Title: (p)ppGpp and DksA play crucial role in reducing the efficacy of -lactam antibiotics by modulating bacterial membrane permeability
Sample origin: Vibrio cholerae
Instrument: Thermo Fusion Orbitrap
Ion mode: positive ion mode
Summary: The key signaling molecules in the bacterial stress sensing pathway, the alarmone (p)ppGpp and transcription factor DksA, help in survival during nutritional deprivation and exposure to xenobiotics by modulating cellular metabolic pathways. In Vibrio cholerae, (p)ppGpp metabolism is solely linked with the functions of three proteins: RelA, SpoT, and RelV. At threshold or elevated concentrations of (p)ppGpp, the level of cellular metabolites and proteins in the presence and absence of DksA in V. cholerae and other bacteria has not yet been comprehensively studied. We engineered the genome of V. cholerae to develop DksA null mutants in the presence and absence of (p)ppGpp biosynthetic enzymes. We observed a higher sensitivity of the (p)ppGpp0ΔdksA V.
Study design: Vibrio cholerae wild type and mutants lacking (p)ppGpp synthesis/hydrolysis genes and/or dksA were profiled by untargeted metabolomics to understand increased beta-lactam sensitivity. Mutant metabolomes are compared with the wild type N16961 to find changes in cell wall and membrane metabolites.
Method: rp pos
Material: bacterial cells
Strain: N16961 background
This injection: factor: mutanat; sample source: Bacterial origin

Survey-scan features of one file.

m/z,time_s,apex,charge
130.9650,63,1.3e4,-
299.0852,63,9.6e3,-
79.0301,63,7.6e3,-
139.0537,63,5.7e3,-
246.1271,63,4.7e3,-
155.0703,63,3.8e3,-
240.9876,65,2.3e4,-
80.0208,65,2.0e4,-
178.9460,65,1.7e4,-
180.9843,65,1.4e4,-
233.1570,65,1.3e4,-
194.9903,65,1.0e4,-
256.9601,65,9.7e3,-
209.9645,65,6.8e3,-
223.9437,65,5.9e3,-
123.0441,65,4.7e3,-
359.3156,65,4.4e3,-
159.1016,65,4.2e3,-
237.1849,65,4.1e3,-
196.1003,66,2.6e4,-
484.1171,66,1.1e4,-
392.0344,66,7.2e3,-
79.0127,66,6.3e3,-
86.1047,66,5.1e3,-
112.0839,66,3.5e3,-
237.0793,68,1.3e4,-
341.0035,68,5.9e3,-
131.0704,68,5.5e3,-
153.0538,70,2.7e4,-
395.1425,70,2.2e4,-
244.0929,70,2.0e4,-
392.3372,70,1.4e4,-
217.1296,70,1.3e4,-
137.0459,70,7.7e3,-
313.1256,70,7.3e3,-
418.0341,70,5.7e3,-
169.0860,70,5.7e3,-
245.0769,70,5.5e3,-
695.1336,72,2.8e4,1
349.0675,72,2.2e4,-
711.1287,72,2.1e4,-
130.0864,72,1.5e4,-
259.0925,72,1.5e4,-
266.0871,72,1.2e4,-
141.0910,72,9.6e3,-
446.9873,72,7.2e3,-
115.0390,72,6.7e3,-
100.0394,72,3.7e3,-
386.0473,74,2.5e4,-
187.0602,74,2.3e4,-
221.0591,74,2.2e4,-
192.1595,74,1.8e4,-
504.0618,74,8.1e3,-
164.9845,74,5.6e3,-
365.0625,74,5.2e3,-
375.1018,74,4.8e3,-
181.0287,74,4.2e3,-
240.1078,75,3.2e4,-
467.1372,75,2.7e4,-
373.1049,75,2.6e4,-
125.9863,75,1.7e4,-
320.1453,75,1.0e4,-
128.0194,75,4.9e3,-
320.3160,77,2.4e4,-
176.0554,77,1.8e4,-
306.3003,77,1.6e4,-
198.0373,77,1.5e4,-
350.0748,77,1.5e4,-
468.0199,77,8.8e3,-
288.2251,77,6.2e3,-
392.2879,77,5.2e3,-
255.1722,77,3.0e3,-
217.0819,79,3.3e4,-
172.9770,79,1.1e4,-
239.0639,79,7.6e3,-
406.1459,79,6.4e3,-
267.1320,79,5.2e3,-
136.1050,79,4.8e3,-
242.2196,79,3.7e3,-
130.9652,81,1.7e4,-
286.0898,81,7.7e3,-
252.0731,81,4.6e3,-
203.1391,81,3.6e3,-
172.1413,81,3.3e3,-
148.0427,82,2.0e4,-
371.0364,82,8.2e3,-
103.0391,82,5.6e3,-
158.0448,82,5.5e3,-
346.0381,82,4.0e3,-
104.0530,84,1.2e4,-
310.0955,84,9.9e3,-
271.0901,84,9.4e3,-
276.1079,84,7.4e3,-
352.0552,84,5.2e3,-
215.2006,84,5.2e3,-
86.1047,84,4.8e3,-
96.0445,84,4.5e3,-
680.1101,86,2.7e4,1
702.0921,86,9.9e3,-
207.0798,86,9.9e3,-
